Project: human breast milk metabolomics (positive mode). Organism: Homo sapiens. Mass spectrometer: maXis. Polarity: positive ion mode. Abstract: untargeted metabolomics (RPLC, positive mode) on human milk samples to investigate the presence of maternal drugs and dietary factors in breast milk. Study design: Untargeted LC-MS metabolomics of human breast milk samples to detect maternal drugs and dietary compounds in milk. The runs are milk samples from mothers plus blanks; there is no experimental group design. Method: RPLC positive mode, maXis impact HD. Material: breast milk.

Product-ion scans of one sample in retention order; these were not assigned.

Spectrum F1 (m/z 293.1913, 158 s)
mz,intensity
228.123,94
220.897,63
203.935,64
203.113,79
202.107,999
201.151,63
187.108,63
146.052,134
145.051,639
129.025,64
124.124,136
123.117,148
103.096,105
102.092,852
101.023,121
99.044,187
95.072,67
85.042,75
84.083,265
81.070,191
79.054,78
74.085,63

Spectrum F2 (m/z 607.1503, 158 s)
mz,intensity
531.009,59
423.229,53
420.991,54
383.037,54
352.046,56
346.729,53
345.035,52
329.066,127
325.176,53
325.051,51
302.080,235
301.073,999
299.057,58
279.092,55
255.122,51
229.112,54
200.145,51
186.027,51
183.062,55
175.116,60
158.943,54
139.973,63

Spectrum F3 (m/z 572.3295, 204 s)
mz,intensity
519.261,267
456.280,112
448.234,129
415.248,110
414.231,127
413.731,145
379.229,138
379.172,122
365.207,341
334.188,136
308.187,155
282.182,257
265.132,148
252.109,258
212.146,155
211.145,727
205.119,221
184.152,177
183.150,999
169.099,112
159.116,188
110.072,593

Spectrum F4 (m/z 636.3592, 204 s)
mz,intensity
588.345,550
519.257,346
448.229,612
420.231,519
379.172,290
365.221,300
363.709,409
363.210,407
334.184,273
294.179,530
253.108,264
252.109,367
250.171,266
237.132,273
211.141,431
209.092,400
208.109,557
205.119,315
195.079,300
183.151,999
181.096,290
110.070,780

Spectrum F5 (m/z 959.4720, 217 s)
mz,intensity
858.405,65
826.355,31
401.241,48
386.251,39
385.247,45
365.099,39
314.074,33
288.181,38
287.178,162
286.176,999
212.149,68
211.145,270
189.123,115
184.153,36
183.149,286
171.111,52
136.073,42
102.054,39
86.097,83

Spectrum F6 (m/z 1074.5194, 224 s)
mz,intensity
904.362,53
840.351,48
811.479,33
801.014,33
797.419,34
766.800,41
766.336,48
702.303,40
385.246,61
287.180,204
286.176,999
268.173,40
244.094,60
227.067,38
215.138,40
212.151,46
211.145,175
189.123,80
184.145,45
183.149,264
138.054,37
126.052,45

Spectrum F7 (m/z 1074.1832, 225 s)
mz,intensity
979.813,88
978.749,64
946.775,72
945.167,62
846.405,82
776.297,63
606.750,64
427.336,68
344.208,63
338.172,70
303.182,69
287.177,243
286.176,999
211.144,208
204.091,83
189.122,142
183.152,203
138.060,68
103.058,69
98.055,81
86.096,77
58.044,70

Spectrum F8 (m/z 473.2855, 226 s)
mz,intensity
473.284,208
470.328,211
388.868,116
367.005,132
290.057,102
289.110,116
260.904,120
256.957,116
234.054,114
203.977,99
196.947,114
191.833,102
184.167,111
156.077,102
141.113,129
132.967,116
125.092,107
123.934,99
123.115,164
107.101,98
102.091,999
95.086,125

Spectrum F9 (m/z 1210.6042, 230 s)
mz,intensity
1210.609,212
1068.008,160
996.468,147
868.895,154
367.147,164
366.136,166
292.097,147
287.181,216
286.220,150
286.176,999
270.145,143
213.160,272
211.148,318
205.089,160
204.087,555
197.125,150
187.083,143
186.076,214
168.065,334
138.054,470
127.063,141
102.056,193

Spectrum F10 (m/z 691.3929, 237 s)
mz,intensity
658.374,269
577.305,267
515.806,265
464.226,260
459.254,347
448.230,343
426.234,300
361.167,289
334.187,463
298.173,367
280.167,380
252.108,634
227.177,741
211.147,509
205.119,695
199.180,999
183.149,763
169.132,828
110.072,347
101.069,269
86.096,619
84.042,258

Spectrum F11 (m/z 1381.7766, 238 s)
mz,intensity
1381.777,624
1193.650,161
1123.620,135
1030.603,260
862.477,170
569.218,211
529.295,143
495.179,212
385.207,152
366.139,540
292.098,141
282.172,164
274.092,357
233.125,146
205.090,144
204.088,693
186.076,196
183.151,162
168.068,488
144.065,185
138.054,999
126.056,258

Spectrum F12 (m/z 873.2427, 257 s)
mz,intensity
711.409,461
615.354,427
426.232,564
379.172,411
365.705,662
365.199,655
334.185,435
325.182,569
282.178,559
280.164,934
243.110,502
230.111,748
228.137,515
227.175,733
211.144,606
206.119,456
205.121,753
199.180,999
197.126,624
183.151,864
136.075,880
86.096,613

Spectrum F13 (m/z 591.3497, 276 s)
mz,intensity
280.202,39
279.195,205
278.190,999
234.137,40
233.132,201
155.086,37
118.073,41
117.070,50
105.070,59
91.057,51

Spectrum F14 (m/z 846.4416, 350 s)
mz,intensity
664.843,54
438.201,58
437.194,339
433.259,62
432.243,68
416.211,189
415.212,567
282.137,94
281.137,321
279.048,53
219.101,58
154.079,57
147.066,79
136.084,130
135.082,432
133.069,57
129.053,84
120.087,147
119.085,999
116.104,57
107.085,66
103.056,58

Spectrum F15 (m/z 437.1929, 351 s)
mz,intensity
437.193,999
423.506,88
381.199,64
369.186,65
349.841,64
343.210,75
323.104,73
303.121,170
297.145,66
263.092,67
246.908,67
237.038,69
235.135,71
232.236,83
206.052,86
157.100,68
156.074,96
125.056,64
124.116,67
123.042,77
119.081,77
108.087,78

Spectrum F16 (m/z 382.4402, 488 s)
mz,intensity
382.441,999
380.308,64
290.908,57
261.264,58
242.289,77
226.780,71
216.985,56
215.262,56
214.255,156
197.047,57
195.135,104
192.183,55
189.041,56
189.003,63
185.007,54
148.978,72
140.987,58
137.130,65
111.045,57
107.087,78
94.044,81
87.043,54

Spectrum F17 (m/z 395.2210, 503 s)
mz,intensity
367.203,234
349.187,232
209.085,242
191.005,264
189.008,719
187.007,270
185.013,343
184.989,256
181.054,324
177.008,312
176.985,327
174.990,999
173.012,431
170.996,352
159.000,226
156.980,339
153.021,244
145.016,247
143.001,262
139.003,257
118.967,262
116.972,355

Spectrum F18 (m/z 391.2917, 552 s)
mz,intensity
389.264,70
345.326,53
279.165,43
265.275,50
264.276,113
242.073,40
233.901,41
215.898,39
213.046,40
204.100,39
184.891,73
184.078,104
177.074,45
167.036,47
150.033,82
149.026,999
136.115,43
116.113,47
111.986,47
106.071,43
101.973,39
93.038,45

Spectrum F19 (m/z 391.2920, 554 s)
mz,intensity
389.332,106
389.259,148
371.236,100
329.935,116
303.265,88
252.145,94
235.213,109
233.900,87
189.006,106
184.891,106
184.080,187
181.129,107
167.040,112
157.023,111
153.040,94
149.028,999
135.971,92
135.117,90
123.088,97
121.052,126
97.066,92
89.025,150

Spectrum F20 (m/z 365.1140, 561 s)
mz,intensity
365.116,999
308.159,83
265.276,91
265.133,85
264.270,88
262.267,99
251.130,93
236.252,99
229.120,112
217.125,117
213.049,82
209.127,83
206.088,110
189.010,114
184.077,136
183.002,104
165.027,104
151.109,90
149.136,98
117.077,110
107.091,102
90.983,152

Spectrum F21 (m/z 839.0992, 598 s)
mz,intensity
707.453,129
533.333,129
420.790,135
399.245,135
377.257,230
341.202,129
302.162,144
279.095,169
261.170,171
258.159,140
233.175,162
204.132,149
203.128,492
191.107,149
175.132,286
157.122,147
146.109,135
145.086,250
133.084,151
117.092,331
101.096,160
87.044,999

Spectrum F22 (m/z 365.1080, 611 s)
mz,intensity
365.108,999
363.155,122
319.217,136
307.163,120
301.145,114
290.234,132
257.232,108
255.075,104
231.054,104
226.957,104
199.140,124
191.069,126
185.094,136
184.888,192
159.122,126
158.961,130
157.085,152
147.099,114
137.093,122
117.057,108
109.102,172
102.098,132

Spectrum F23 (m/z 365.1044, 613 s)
mz,intensity
365.106,999
363.247,87
363.172,106
347.102,87
291.083,108
280.189,114
262.109,87
256.129,106
231.141,89
225.112,92
215.144,113
212.111,96
189.095,94
187.026,119
185.891,101
184.890,138
162.910,89
161.018,98
158.969,96
158.072,91
117.988,87
90.976,99

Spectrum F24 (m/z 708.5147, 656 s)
mz,intensity
665.464,96
664.460,364
663.456,509
609.398,78
608.397,331
607.394,994
553.336,85
552.335,370
551.330,999
497.274,56
496.272,394
495.268,879
439.205,205
383.139,51

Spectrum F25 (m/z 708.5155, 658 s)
mz,intensity
705.527,62
665.464,104
664.464,500
663.548,71
663.459,617
609.403,219
608.399,273
607.469,65
607.395,790
553.348,117
552.398,54
552.337,388
551.403,68
551.332,999
496.272,331
495.374,56
495.268,989
495.020,62
440.205,129
439.209,268
291.231,77
221.150,89

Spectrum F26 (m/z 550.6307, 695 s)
mz,intensity
550.633,999
461.336,85
459.204,73
394.263,94
388.118,72
331.145,100
323.156,80
315.155,73
287.114,82
274.187,83
252.883,90
248.201,91
243.943,76
186.147,90
182.118,90
149.989,80
149.136,77
147.010,74
135.002,95
107.969,70
95.090,111
90.976,158

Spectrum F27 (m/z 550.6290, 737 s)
mz,intensity
550.631,999
437.254,73
409.247,93
392.213,70
353.208,88
345.207,73
344.107,93
343.197,93
301.138,79
299.199,95
298.357,153
297.143,91
275.182,88
269.249,73
264.168,70
231.103,84
215.128,86
211.010,69
193.083,84
191.111,76
179.069,74
167.070,101

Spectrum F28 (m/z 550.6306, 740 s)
mz,intensity
550.631,999
508.361,84
462.350,78
417.221,141
371.228,101
319.266,82
301.149,82
298.365,160
291.117,79
268.119,76
267.166,75
206.988,114
206.188,88
187.109,84
184.978,91
177.122,76
177.083,82
158.964,75
155.071,75
152.066,82
130.098,114
121.101,84

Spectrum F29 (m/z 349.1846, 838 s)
mz,intensity
349.183,999
347.259,93
347.169,210
294.145,73
287.188,91
280.310,100
271.244,93
269.069,69
232.059,71
215.183,96
213.009,77
205.121,90
191.144,94
181.946,97
173.132,79
162.130,67
158.086,87
154.021,70
148.990,83
123.042,97
120.989,111
91.059,106

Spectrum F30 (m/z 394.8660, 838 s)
mz,intensity
393.210,999
392.188,105
392.152,102
304.181,122
282.354,100
260.835,100
255.113,113
240.082,109
239.993,105
228.121,111
226.950,114
226.063,107
213.011,256
196.981,98
191.028,127
187.046,138
162.906,100
158.965,579
123.093,98
117.991,107
90.978,406
87.047,123
